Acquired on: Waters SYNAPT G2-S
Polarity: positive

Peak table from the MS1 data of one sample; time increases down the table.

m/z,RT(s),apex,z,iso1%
191.107,296,2.0e3,-,-
149.097,296,2.0e3,-,-
121.102,296,1.4e3,-,-
214.918,296,6.6e2,-,-
221.082,296,6.2e2,-,-
277.109,296,6.0e2,-,-
425.113,296,5.9e2,-,-
123.080,296,5.1e2,-,-
435.161,296,4.7e2,-,-
191.933,296,4.2e2,-,-
217.159,301,2.1e3,-,-
427.233,301,2.0e3,-,-
316.212,301,1.7e3,-,-
181.086,301,1.6e3,-,-
411.237,301,8.8e2,-,-
143.086,301,3.8e2,-,-
195.912,305,2.4e3,-,-
131.049,305,1.3e3,-,-
456.190,305,1.3e3,-,-
126.972,305,1.3e3,-,-
209.940,305,9.4e2,-,-
110.976,305,8.8e2,-,-
192.949,305,7.2e2,-,-
117.935,305,5.5e2,-,-
454.213,305,4.8e2,-,-
269.912,305,4.3e2,-,-
116.976,305,4.1e2,-,-
144.992,309,1.2e3,-,-
171.150,309,7.3e2,-,-
169.041,309,6.6e2,-,-
346.259,309,6.0e2,-,-
203.107,313,1.7e3,-,-
245.076,313,1.4e3,-,-
121.065,313,1.2e3,-,-
461.141,313,9.8e2,-,-
313.129,313,7.3e2,-,-
138.964,313,5.8e2,-,-
431.188,318,4.0e3,-,-
133.066,318,3.9e3,-,-
288.217,318,2.9e3,-,-
